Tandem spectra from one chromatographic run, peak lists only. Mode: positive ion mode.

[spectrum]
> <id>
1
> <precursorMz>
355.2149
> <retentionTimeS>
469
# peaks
81.0362 <31>
85.0679 <58>
123.0525 <35>
123.0908 <59>
157.0768 <33>
185.1103 <41>
209.0614 <31>
230.1226 <59>
353.1942 <58>
355.2145 <999>

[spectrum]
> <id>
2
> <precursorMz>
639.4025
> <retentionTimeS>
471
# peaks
325.2028 <999>
326.2064 <233>
327.2099 <23>
639.4028 <155>

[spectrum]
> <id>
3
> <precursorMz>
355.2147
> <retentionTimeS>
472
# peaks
133.0752 <41>
137.0688 <26>
169.0044 <27>
169.0756 <29>
195.0959 <38>
355.2156 <999>

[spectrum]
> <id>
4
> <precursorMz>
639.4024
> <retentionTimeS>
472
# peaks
262.2397 <29>
280.2524 <21>
323.1862 <270>
324.1921 <92>
325.2029 <999>
326.2064 <253>
337.1663 <49>
338.1758 <30>
339.1801 <37>
341.1972 <41>
357.1934 <27>
500.4802 <34>
518.4926 <58>
637.3908 <38>
639.4008 <225>

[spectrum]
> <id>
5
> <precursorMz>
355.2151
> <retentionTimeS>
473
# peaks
169.0791 <44>
215.1233 <25>
230.1261 <38>
295.1166 <29>
355.2146 <999>

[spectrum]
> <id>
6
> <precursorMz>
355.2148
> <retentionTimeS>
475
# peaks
175.0938 <37>
230.1244 <63>
355.2154 <999>

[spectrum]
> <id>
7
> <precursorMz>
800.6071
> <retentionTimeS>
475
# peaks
104.0762 <152>
105.0816 <15>
124.9745 <10>
132.0751 <88>
178.0857 <15>
184.0519 <494>
185.0543 <85>
186.0560 <16>
355.2120 <11>
361.2659 <14>
440.3097 <15>
797.6241 <38>
798.5374 <13>
798.5971 <19>
798.6212 <22>
800.6075 <999>

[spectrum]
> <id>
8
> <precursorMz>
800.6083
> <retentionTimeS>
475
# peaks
86.0647 <20>
104.0765 <185>
105.0796 <23>
124.9714 <13>
132.0749 <122>
178.0866 <19>
184.0523 <489>
185.0554 <66>
186.0575 <13>
361.2601 <21>
440.3114 <15>
797.5428 <11>
797.6295 <35>
798.6245 <21>
800.6083 <999>

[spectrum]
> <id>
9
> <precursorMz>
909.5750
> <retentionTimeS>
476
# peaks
104.0766 <69>
184.0515 <57>
283.0082 <30>
390.0310 <31>
459.3026 <175>
460.3026 <34>
473.2484 <32>
501.2434 <44>
653.3200 <66>
656.3343 <42>
744.4856 <26>
849.5529 <74>
850.5556 <36>
851.5653 <57>
905.5291 <349>
906.5313 <926>
907.5361 <351>
909.5758 <999>

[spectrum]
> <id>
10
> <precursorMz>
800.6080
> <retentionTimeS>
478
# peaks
86.0643 <10>
104.0763 <186>
105.0806 <20>
124.9737 <9>
132.0748 <64>
178.0851 <13>
184.0521 <427>
185.0554 <49>
186.0585 <10>
191.9837 <10>
361.2673 <16>
797.6288 <29>
798.5843 <13>
798.6365 <21>
800.6075 <999>

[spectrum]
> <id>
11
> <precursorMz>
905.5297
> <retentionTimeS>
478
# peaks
132.0750 <14>
184.0503 <27>
313.2639 <17>
323.2076 <11>
390.0233 <27>
425.3554 <10>
538.5190 <12>
561.4337 <10>
562.4568 <15>
587.5518 <17>
651.3047 <12>
653.3130 <35>
654.3158 <13>
655.3322 <32>
656.3361 <17>
657.3537 <10>
902.5438 <11>
905.5283 <999>

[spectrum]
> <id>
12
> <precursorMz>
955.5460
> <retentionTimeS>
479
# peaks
184.0510 <5>
307.2129 <5>
653.3163 <63>
654.3181 <24>
655.3159 <9>
679.3304 <15>
705.3494 <28>
706.3503 <14>
793.4856 <11>
955.5453 <999>

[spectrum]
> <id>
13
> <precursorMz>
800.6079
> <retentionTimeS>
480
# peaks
104.0765 <137>
132.0749 <73>
133.0787 <9>
178.0858 <11>
184.0521 <381>
185.0546 <41>
186.0579 <8>
341.1705 <8>
361.2628 <18>
472.3584 <12>
490.3718 <13>
739.4474 <23>
740.4502 <13>
797.4815 <9>
797.6252 <38>
798.5046 <8>
798.6276 <22>
800.6074 <999>

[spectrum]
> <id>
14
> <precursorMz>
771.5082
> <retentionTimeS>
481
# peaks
104.0767 <33>
135.0901 <37>
184.0520 <999>
185.0555 <67>
215.1614 <31>
267.1962 <25>
285.2073 <32>
307.2145 <179>
308.2182 <39>
359.2487 <27>
768.5934 <56>
769.5948 <35>

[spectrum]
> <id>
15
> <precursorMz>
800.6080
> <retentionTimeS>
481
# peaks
104.0766 <131>
105.0794 <11>
132.0748 <85>
133.0790 <9>
184.0523 <420>
185.0534 <43>
186.0593 <9>
361.2632 <12>
472.3570 <11>
797.6317 <34>
798.5316 <9>
798.6241 <14>
800.6083 <999>

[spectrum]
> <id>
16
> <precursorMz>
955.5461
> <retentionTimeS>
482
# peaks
129.0264 <5>
184.0514 <11>
331.2195 <7>
347.0891 <6>
359.2549 <8>
390.0316 <6>
486.2567 <6>
625.4232 <8>
641.4074 <7>
653.3179 <100>
654.3181 <31>
655.3218 <8>
705.3478 <35>
706.3533 <12>
793.4899 <14>
794.4871 <12>
953.5870 <6>
955.5452 <999>

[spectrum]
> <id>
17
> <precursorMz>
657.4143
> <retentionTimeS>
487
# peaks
84.9954 <146>
144.0762 <53>
311.1846 <49>
339.1825 <166>
339.2420 <115>
340.1910 <54>
341.1985 <999>
342.2027 <295>
343.2091 <75>
353.1991 <175>
355.1782 <129>
355.2115 <79>
357.1929 <87>
371.1700 <49>
654.5665 <734>
655.4244 <101>
655.5710 <386>
657.4147 <591>

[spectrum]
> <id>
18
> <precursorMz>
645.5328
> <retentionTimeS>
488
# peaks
262.2386 <310>
264.2541 <648>
265.2554 <126>
280.2497 <381>
281.2529 <86>
341.1993 <161>
500.4812 <274>
501.4810 <129>
502.4954 <831>
503.4996 <417>
518.4907 <357>
519.4916 <112>
520.5055 <999>
521.5125 <361>
522.5226 <897>
523.5266 <207>
642.4195 <121>
643.4300 <337>

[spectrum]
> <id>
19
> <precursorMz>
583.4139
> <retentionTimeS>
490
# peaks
107.0548 <526>
119.0576 <902>
121.0738 <706>
131.0586 <581>
133.0746 <579>
143.0606 <581>
145.0757 <999>
147.0921 <810>
157.0769 <868>
159.0936 <567>
171.0944 <655>
173.1089 <753>
175.1262 <511>
183.0950 <774>
185.1117 <526>
199.1294 <546>
209.1128 <508>
221.1128 <515>

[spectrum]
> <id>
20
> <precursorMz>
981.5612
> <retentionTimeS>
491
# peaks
184.0525 <6>
517.2730 <5>
679.3320 <64>
680.3355 <26>
681.3370 <6>
705.3462 <31>
706.3519 <10>
819.5032 <12>
820.5178 <8>
979.6643 <6>
981.5616 <999>

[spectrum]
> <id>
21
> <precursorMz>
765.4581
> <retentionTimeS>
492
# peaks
184.0522 <999>
185.0546 <52>
428.3680 <68>
429.3724 <26>
489.2417 <112>
490.2455 <38>
517.2759 <76>
518.2799 <26>
762.5571 <25>
763.5028 <28>
765.4589 <599>

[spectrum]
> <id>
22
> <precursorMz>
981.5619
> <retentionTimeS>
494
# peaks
91.0076 <6>
161.1080 <8>
184.0521 <6>
325.1935 <7>
333.2323 <7>
341.2051 <7>
355.1804 <7>
405.1248 <6>
517.2802 <7>
679.3311 <95>
680.3369 <34>
705.3481 <25>
706.3527 <15>
819.4979 <14>
820.5128 <8>
821.5316 <6>
978.5679 <8>
981.5616 <999>

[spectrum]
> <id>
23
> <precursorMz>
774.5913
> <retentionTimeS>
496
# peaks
104.0767 <82>
132.0751 <35>
184.0520 <999>
185.0550 <77>
774.5925 <519>

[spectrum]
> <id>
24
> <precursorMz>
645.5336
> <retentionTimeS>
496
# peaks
262.2364 <278>
264.2539 <861>
265.2553 <128>
280.2500 <446>
281.2512 <114>
341.1980 <149>
357.1924 <190>
500.4784 <426>
501.4826 <136>
502.4957 <926>
503.4994 <407>
518.4912 <377>
520.5054 <999>
521.5097 <393>
522.5224 <819>
523.5248 <190>
642.4195 <202>
643.4334 <807>

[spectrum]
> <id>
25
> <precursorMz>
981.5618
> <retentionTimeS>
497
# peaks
104.0789 <7>
184.0528 <6>
341.1995 <7>
361.2672 <6>
491.2603 <5>
574.3971 <6>
653.3137 <36>
654.3208 <21>
731.3655 <53>
732.3704 <19>
819.5089 <21>
820.5170 <8>
979.6583 <9>
981.5602 <999>

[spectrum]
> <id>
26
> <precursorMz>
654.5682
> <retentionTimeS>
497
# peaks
84.9948 <158>
144.0765 <47>
219.1920 <24>
237.2028 <30>
239.2194 <32>
325.2043 <38>
339.1823 <30>
339.2416 <151>
340.2456 <32>
341.1979 <71>
353.1985 <107>
354.2014 <32>
355.1803 <71>
367.1781 <26>
369.1944 <33>
371.2141 <34>
652.5497 <37>
654.5682 <999>

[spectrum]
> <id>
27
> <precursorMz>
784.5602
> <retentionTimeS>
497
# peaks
104.0774 <150>
105.0409 <92>
132.0757 <156>
145.0773 <79>
171.0942 <78>
184.0519 <999>
185.0543 <95>
271.1936 <80>
273.2047 <210>
280.2490 <530>
281.2498 <144>
361.2694 <103>
552.4744 <126>
569.4736 <98>
570.4789 <145>
586.4914 <94>
782.5909 <93>
782.6242 <100>

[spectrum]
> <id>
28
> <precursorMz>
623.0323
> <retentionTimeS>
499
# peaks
289.9304 <45>
310.2137 <38>
331.9441 <85>
351.9494 <56>
353.9475 <38>
393.9630 <172>
413.9696 <106>
415.9657 <137>
455.9825 <168>
457.9802 <44>
475.9893 <188>
477.9854 <313>
478.9853 <36>
540.0039 <835>
541.0060 <78>
558.0152 <279>
623.0317 <999>

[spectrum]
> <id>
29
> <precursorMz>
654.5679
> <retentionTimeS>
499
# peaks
84.9951 <144>
121.0730 <24>
144.0764 <38>
219.1932 <32>
237.2062 <36>
239.2210 <29>
257.2312 <25>
339.1823 <59>
339.2436 <141>
340.2448 <43>
341.1974 <52>
353.1992 <86>
354.2056 <28>
355.1779 <51>
355.2129 <54>
398.3206 <33>
652.5519 <79>
654.5683 <999>

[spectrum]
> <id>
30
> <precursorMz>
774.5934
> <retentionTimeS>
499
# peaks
104.0763 <115>
124.9717 <28>
132.0743 <48>
184.0522 <999>
185.0550 <61>
772.6190 <26>
774.5922 <644>

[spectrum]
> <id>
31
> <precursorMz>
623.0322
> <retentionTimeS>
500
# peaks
289.9293 <53>
331.9440 <76>
351.9497 <59>
373.9566 <35>
393.9635 <164>
413.9700 <92>
415.9664 <116>
455.9839 <145>
457.9797 <48>
475.9892 <187>
477.9851 <294>
478.9835 <36>
540.0045 <782>
541.0052 <92>
558.0146 <244>
623.0321 <999>

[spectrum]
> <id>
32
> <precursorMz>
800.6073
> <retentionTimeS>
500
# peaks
86.0632 <6>
104.0765 <158>
105.0807 <12>
132.0750 <76>
133.0777 <6>
178.0854 <20>
184.0518 <199>
185.0559 <31>
307.2136 <9>
361.2650 <6>
472.3549 <11>
544.3585 <8>
741.4566 <36>
742.4589 <14>
797.6348 <15>
798.5721 <9>
798.6343 <12>
800.6072 <999>

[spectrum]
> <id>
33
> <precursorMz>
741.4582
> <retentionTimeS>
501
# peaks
135.0900 <15>
184.0521 <494>
185.0560 <27>
307.2155 <25>
491.2580 <290>
492.2601 <85>
493.2648 <16>
555.4973 <16>
738.5541 <26>
739.5554 <11>
741.4575 <999>

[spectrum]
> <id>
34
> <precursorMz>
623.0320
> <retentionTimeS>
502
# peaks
269.9234 <40>
287.9350 <42>
289.9311 <63>
331.9438 <99>
351.9513 <70>
353.9445 <38>
393.9637 <196>
413.9695 <123>
415.9660 <115>
455.9826 <184>
457.9772 <57>
475.9893 <186>
477.9852 <308>
478.9817 <37>
540.0042 <861>
541.0056 <94>
558.0153 <278>
623.0320 <999>

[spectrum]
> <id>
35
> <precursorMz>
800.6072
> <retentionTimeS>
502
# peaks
86.0630 <15>
104.0765 <164>
105.0815 <8>
132.0754 <56>
133.0803 <8>
178.0860 <18>
184.0522 <183>
185.0554 <16>
307.2150 <6>
472.3571 <10>
544.3549 <7>
741.4557 <8>
756.6309 <5>
796.6248 <5>
797.6290 <16>
798.5823 <13>
800.6069 <999>

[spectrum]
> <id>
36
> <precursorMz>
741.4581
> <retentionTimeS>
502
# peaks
124.9720 <20>
184.0522 <999>
185.0557 <62>
313.2620 <21>
491.2580 <86>
492.2598 <20>
738.5471 <24>
741.4573 <418>

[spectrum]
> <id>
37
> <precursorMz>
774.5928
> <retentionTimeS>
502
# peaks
104.0766 <117>
132.0755 <60>
184.0521 <999>
185.0547 <66>
774.5915 <668>

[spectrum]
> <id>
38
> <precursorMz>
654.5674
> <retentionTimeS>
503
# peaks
84.9951 <117>
144.0767 <31>
219.1933 <27>
237.2042 <38>
239.2218 <26>
257.2310 <25>
309.1696 <28>
339.1845 <45>
339.2412 <137>
341.1977 <112>
353.2000 <42>
355.1782 <41>
355.2119 <33>
369.1948 <36>
398.3185 <32>
652.4215 <25>
652.5502 <34>
654.5676 <999>

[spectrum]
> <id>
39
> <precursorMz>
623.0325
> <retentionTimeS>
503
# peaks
289.9292 <60>
329.9478 <40>
331.9434 <110>
351.9508 <81>
353.9472 <51>
373.9581 <39>
393.9630 <191>
395.9604 <37>
413.9692 <130>
415.9670 <100>
455.9826 <151>
457.9781 <57>
475.9894 <189>
477.9852 <324>
540.0042 <803>
541.0058 <102>
558.0156 <251>
623.0314 <999>

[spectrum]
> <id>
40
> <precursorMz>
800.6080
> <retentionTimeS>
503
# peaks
86.0630 <7>
104.0765 <159>
105.0779 <9>
124.9748 <6>
132.0748 <71>
178.0838 <12>
184.0525 <184>
185.0562 <26>
472.3598 <8>
544.3618 <11>
741.4633 <11>
742.4668 <5>
796.6255 <5>
797.6292 <17>
798.6317 <13>
800.6069 <999>

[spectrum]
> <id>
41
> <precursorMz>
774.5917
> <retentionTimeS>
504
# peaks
104.0763 <141>
132.0748 <52>
184.0520 <999>
185.0550 <78>
309.2293 <68>
772.6269 <21>
774.5919 <843>

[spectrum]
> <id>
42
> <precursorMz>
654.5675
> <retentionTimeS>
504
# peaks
84.9951 <150>
144.0764 <33>
237.2060 <29>
239.2179 <28>
339.1790 <29>
339.2427 <155>
340.2461 <43>
341.1993 <187>
342.2009 <38>
353.2014 <77>
354.2019 <25>
355.1778 <27>
369.1981 <28>
371.1771 <25>
371.2125 <30>
398.3210 <30>
652.5539 <37>
654.5676 <999>

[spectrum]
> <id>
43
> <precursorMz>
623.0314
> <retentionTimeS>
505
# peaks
289.9312 <44>
331.9422 <89>
351.9498 <68>
393.9631 <148>
413.9704 <94>
415.9648 <107>
455.9829 <140>
457.9791 <42>
475.9886 <162>
477.9851 <287>
540.0041 <749>
541.0069 <80>
558.0152 <230>
623.0316 <999>

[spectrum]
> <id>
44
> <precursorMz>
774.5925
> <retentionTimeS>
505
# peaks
104.0770 <140>
132.0751 <51>
184.0522 <999>
185.0560 <81>
309.2310 <26>
774.5925 <815>

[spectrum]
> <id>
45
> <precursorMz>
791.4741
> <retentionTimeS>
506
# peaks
104.0752 <17>
184.0520 <310>
305.2043 <13>
467.2595 <12>
489.2416 <202>
490.2441 <45>
543.2909 <104>
544.2921 <34>
594.5246 <13>
607.5032 <17>
731.5031 <28>
732.5067 <16>
770.5599 <14>
772.5778 <15>
788.6046 <49>
789.5157 <26>
789.5963 <29>
791.4743 <999>

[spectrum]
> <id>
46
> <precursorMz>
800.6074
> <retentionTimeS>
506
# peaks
104.0767 <185>
105.0806 <10>
132.0755 <91>
133.0783 <6>
178.0863 <28>
184.0521 <187>
185.0570 <20>
361.2652 <6>
472.3590 <12>
544.3604 <10>
545.3647 <6>
797.6307 <13>
798.6429 <11>
800.6076 <999>

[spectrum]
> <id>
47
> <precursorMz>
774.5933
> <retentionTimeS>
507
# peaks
104.0761 <120>
124.9729 <27>
132.0749 <53>
184.0521 <999>
185.0550 <77>
774.5916 <652>

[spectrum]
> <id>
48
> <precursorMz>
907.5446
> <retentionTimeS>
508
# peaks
104.0760 <26>
132.0751 <10>
184.0523 <10>
651.2984 <33>
652.3065 <8>
659.3613 <71>
660.3630 <29>
698.4277 <7>
745.4836 <13>
746.4994 <6>
851.5531 <7>
904.6012 <10>
907.5452 <999>

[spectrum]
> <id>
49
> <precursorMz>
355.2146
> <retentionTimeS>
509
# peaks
205.1042 <36>
230.1157 <54>
281.1284 <41>
355.2144 <999>

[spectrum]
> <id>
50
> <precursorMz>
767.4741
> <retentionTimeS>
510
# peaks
124.9716 <13>
184.0523 <642>
185.0557 <32>
428.3674 <14>
489.2413 <16>
491.2576 <145>
492.2644 <51>
517.2733 <90>
518.2756 <26>
519.2819 <16>
767.4730 <999>

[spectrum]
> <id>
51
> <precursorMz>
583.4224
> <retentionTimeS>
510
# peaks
93.0371 <600>
107.0554 <601>
119.0577 <878>
121.0733 <814>
133.0741 <720>
145.0767 <999>
147.0918 <883>
149.1094 <540>
157.0776 <901>
159.0928 <613>
161.1080 <729>
171.0944 <814>
173.1097 <720>
175.1249 <587>
199.1289 <616>
209.1131 <554>
307.2152 <828>
333.2326 <730>

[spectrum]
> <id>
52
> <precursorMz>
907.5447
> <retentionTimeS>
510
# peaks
104.0768 <114>
132.0749 <47>
178.0840 <26>
184.0502 <59>
311.2453 <28>
538.5214 <42>
659.3646 <75>
660.3723 <45>
698.4236 <67>
699.4334 <37>
767.4758 <402>
768.4765 <270>
770.5007 <34>
851.5608 <71>
904.5844 <40>
905.5687 <32>
905.6031 <40>
907.5441 <999>

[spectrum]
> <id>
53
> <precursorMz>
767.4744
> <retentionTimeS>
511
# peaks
135.0909 <8>
161.1078 <8>
184.0523 <192>
185.0574 <10>
215.1613 <6>
243.0660 <6>
307.2139 <11>
333.2308 <12>
469.2781 <7>
491.2577 <166>
492.2608 <46>
493.2669 <7>
517.2745 <120>
518.2759 <35>
519.2805 <8>
767.4737 <999>

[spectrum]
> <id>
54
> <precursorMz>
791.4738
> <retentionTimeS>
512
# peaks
104.0765 <59>
128.1171 <22>
132.0759 <37>
184.0523 <366>
243.0658 <19>
309.2072 <15>
313.2611 <16>
515.2590 <159>
516.2616 <59>
517.2742 <158>
518.2806 <55>
731.5029 <33>
732.5000 <18>
772.5715 <32>
788.5991 <62>
789.5235 <39>
789.6086 <36>
791.4736 <999>

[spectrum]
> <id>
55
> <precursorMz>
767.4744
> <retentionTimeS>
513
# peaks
124.9709 <20>
184.0522 <999>
185.0550 <64>
321.3019 <20>
491.2602 <83>
492.2620 <31>
517.2746 <68>
518.2744 <25>
767.4748 <536>

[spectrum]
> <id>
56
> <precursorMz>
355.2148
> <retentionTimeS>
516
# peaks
95.0522 <51>
196.0799 <45>
230.1207 <72>
338.2735 <46>
339.2792 <53>
353.1567 <52>
355.2148 <999>

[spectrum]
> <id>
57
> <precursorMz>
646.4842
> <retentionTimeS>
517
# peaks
262.2379 <452>
264.2554 <743>
265.2581 <290>
280.2512 <555>
341.1973 <292>
500.4787 <480>
501.4859 <198>
502.4938 <994>
503.4983 <389>
518.4890 <414>
519.4921 <139>
520.5047 <999>
521.5109 <324>
522.5217 <799>
523.5254 <256>
643.4369 <748>
643.5414 <142>
644.4291 <392>

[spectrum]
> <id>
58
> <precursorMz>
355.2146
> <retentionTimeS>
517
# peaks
197.0843 <41>
355.2153 <999>

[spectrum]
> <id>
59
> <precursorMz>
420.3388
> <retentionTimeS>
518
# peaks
79.0206 <12>
101.0443 <9>
123.0521 <11>
142.0955 <14>
212.1454 <17>
293.2840 <22>
361.2222 <10>
363.3614 <19>
364.3694 <10>
420.3378 <999>

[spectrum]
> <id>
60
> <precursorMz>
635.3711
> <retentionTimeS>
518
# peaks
109.0699 <22>
147.0934 <22>
305.1989 <22>
309.2314 <22>
321.1717 <999>
322.1750 <261>
337.1670 <218>
338.1689 <58>
339.1832 <95>
353.1987 <24>
355.1805 <28>
632.4816 <25>
633.1476 <52>
633.4424 <37>
635.3781 <20>

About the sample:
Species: Sarcophyton glaucum
Acquired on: maXis
Study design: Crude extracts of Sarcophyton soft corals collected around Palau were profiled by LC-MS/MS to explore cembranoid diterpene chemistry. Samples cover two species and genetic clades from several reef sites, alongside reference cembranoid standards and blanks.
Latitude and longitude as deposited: 7.31 N, 134.52 E
Method: C18 reverse phase, ESI positive, maXis
Extract: dichloromethane-methanol (1:1)
Setting: KB Channel
Material: soft coral crude extract
Strain: S. glaucum clade D
Title: Sarcophyton coral samples from Palau
